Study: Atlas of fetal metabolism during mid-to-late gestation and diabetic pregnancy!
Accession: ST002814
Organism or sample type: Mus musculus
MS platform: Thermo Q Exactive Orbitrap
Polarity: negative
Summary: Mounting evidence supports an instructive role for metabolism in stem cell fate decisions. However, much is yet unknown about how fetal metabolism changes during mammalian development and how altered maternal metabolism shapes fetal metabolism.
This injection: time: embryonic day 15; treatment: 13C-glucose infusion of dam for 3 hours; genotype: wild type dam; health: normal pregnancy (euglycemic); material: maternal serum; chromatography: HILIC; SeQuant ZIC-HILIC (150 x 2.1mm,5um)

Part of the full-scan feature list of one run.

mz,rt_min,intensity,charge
169.0854,23.05,1.2e4,-
329.2866,23.05,1.2e4,-
199.1325,23.05,1.1e4,-
96.9758,23.10,9.7e4,-
248.9721,23.10,4.4e4,-
233.1897,23.10,4.2e4,-
166.0499,23.10,3.1e4,-
167.1174,23.10,2.7e4,-
123.9004,23.10,2.7e4,-
163.1111,23.10,2.5e4,-
398.8711,23.10,2.0e4,-
310.9009,23.10,2.0e4,-
182.9492,23.10,1.9e4,-
219.2093,23.10,1.8e4,-
219.2601,23.10,1.5e4,-
233.9230,23.10,1.4e4,-
380.8605,23.10,1.2e4,-
125.8984,23.10,1.2e4,-
91.0295,23.10,1.2e4,-
191.0181,23.16,1.5e5,-
192.0214,23.16,3.9e4,-
208.9332,23.16,2.6e4,-
193.0249,23.16,2.2e4,-
219.1398,23.16,1.5e4,-
313.9295,23.16,1.2e4,-
411.0878,23.22,6.1e4,-
235.9522,23.22,4.9e4,-
182.9300,23.22,4.3e4,-
184.9861,23.22,3.6e4,-
94.9888,23.22,3.4e4,-
329.0287,23.22,2.8e4,-
164.0098,23.22,2.1e4,-
121.0642,23.22,1.3e4,-
147.0283,23.22,1.2e4,-
496.8348,23.22,1.1e4,-
120.0438,23.28,3.8e4,-
127.9465,23.28,1.6e4,-
182.9872,23.34,1.0e5,-
343.0619,23.34,4.2e4,-
184.9314,23.34,3.5e4,-
94.9689,23.34,3.0e4,-
436.8554,23.34,1.3e4,-
458.8368,23.34,1.2e4,-
338.8936,23.40,1.3e4,-
412.0894,23.40,1.2e4,-
135.9434,23.46,2.6e5,-
182.9349,23.46,1.1e5,-
335.9006,23.46,2.3e4,-
126.9033,23.46,1.3e4,-
160.9099,23.52,1.5e4,-
376.8891,23.52,1.2e4,-
336.8969,23.57,8.1e4,-
96.9832,23.57,2.3e4,-
183.0286,23.63,1.0e5,-
185.0264,23.63,3.6e4,-
116.9328,23.63,3.5e4,-
95.0034,23.63,3.2e4,-
166.1095,23.63,1.8e4,-
114.9346,23.70,7.7e4,-
139.0053,23.70,2.9e4,-
79.9554,23.70,1.9e4,-
182.9543,23.76,9.0e4,-
182.8954,23.76,6.6e4,-
184.9356,23.76,3.4e4,-
344.0042,23.76,2.9e4,-
94.9539,23.76,2.1e4,-
166.0289,23.82,2.0e4,-
167.0522,23.82,1.7e4,-
414.8737,23.82,1.5e4,-
171.4975,23.87,2.7e4,-
101.0591,23.94,4.5e5,-
135.9434,23.94,3.6e5,1
343.9932,23.94,7.6e4,1
184.9365,23.94,2.9e4,-
396.0238,23.94,1.8e4,-
186.9319,23.94,1.4e4,-
540.8287,23.94,1.1e4,-
440.8703,24.00,2.3e4,-
337.8967,24.00,2.1e4,-
96.9584,24.00,1.1e4,-
398.0192,24.00,1.1e4,-
94.9822,24.06,1.8e4,-
166.0601,24.06,1.4e4,-
357.8824,24.06,1.1e4,-
139.9364,24.18,1.9e4,-
439.8737,24.18,1.1e4,-
94.9544,24.24,2.7e4,-
248.5804,24.24,1.0e4,-
101.0591,24.30,4.7e5,-
185.0281,24.30,2.4e4,-
267.1590,24.30,1.1e4,-
167.1061,24.36,1.2e4,-
380.9038,24.43,3.6e4,-
94.9681,24.43,2.3e4,-
182.9554,24.48,9.3e4,-
213.0140,24.48,1.4e4,-
101.0591,24.54,4.6e5,-
182.9299,24.54,4.2e4,-
184.9871,24.54,3.9e4,-
182.9980,24.54,2.6e4,-
167.0520,24.54,1.4e4,-
277.1828,24.54,1.2e4,-
480.8624,24.61,1.3e4,-
125.0228,24.61,1.1e4,-
424.9106,24.66,1.1e4,-
183.0270,24.72,9.8e4,-
184.9509,24.72,3.1e4,-
166.1091,24.72,1.8e4,-
182.8959,24.78,9.3e4,-
169.0856,24.78,1.8e4,-
184.8950,24.91,2.3e4,-
182.8975,24.97,1.0e5,-
184.8927,24.97,3.5e4,-
167.0521,24.97,1.7e4,-
302.9266,25.03,3.0e4,-
184.9253,25.09,1.2e4,-
95.9841,25.09,1.1e4,-
184.9329,25.21,3.7e4,-
182.9958,25.21,2.8e4,-
379.9073,25.21,1.8e4,-
182.9868,25.27,1.0e5,-
182.8957,25.27,8.9e4,-
165.9957,25.27,1.9e4,-
184.9663,25.33,6.4e4,-
101.0591,25.38,4.8e5,-
183.0293,25.45,1.1e5,-
185.0261,25.45,3.8e4,-
184.9884,25.45,3.5e4,-
169.0855,25.45,1.7e4,-
182.9799,25.51,2.4e4,-
95.0043,25.51,1.4e4,-
184.9429,25.56,1.1e4,-
166.0600,25.68,1.5e4,-
166.0773,25.80,2.3e4,-
211.1074,25.80,1.1e4,-
184.9247,25.80,1.1e4,-
125.0340,25.80,1.0e4,-
192.0687,25.80,1.0e4,-
167.0521,25.86,1.7e4,-
101.0592,26.21,4.7e5,-
94.9913,26.21,3.7e4,-
184.8951,26.21,1.5e4,-
95.0039,26.21,1.5e4,-
184.9937,26.21,1.2e4,-
182.9460,26.27,3.5e4,-
184.9427,26.27,1.1e4,-
128.0701,26.27,1.1e4,-
166.0388,26.27,1.1e4,-
100.9840,26.39,2.8e5,-
166.0752,26.45,2.6e4,-
167.0521,26.56,1.9e4,-
94.9695,26.56,1.5e4,-
182.9371,26.68,1.1e5,-
182.9558,26.68,8.6e4,-
184.9339,26.68,3.5e4,-
166.0309,26.68,2.2e4,-
182.9262,26.68,1.6e4,-
183.0277,26.74,1.0e5,-
184.9513,26.74,2.8e4,-
94.9914,26.74,2.6e4,-
169.0856,26.80,1.8e4,-
184.8949,26.97,2.6e4,-
100.9840,27.09,2.9e5,-
182.9814,27.09,1.9e4,-
167.0521,27.09,1.7e4,-
182.9557,27.15,8.8e4,-
182.9871,27.26,1.0e5,-
182.8957,27.32,9.8e4,-
167.0520,27.44,1.9e4,-
95.0039,27.49,1.1e4,-
100.9840,27.61,3.1e5,-
166.0387,27.61,1.2e4,-
182.9372,27.84,1.0e5,-
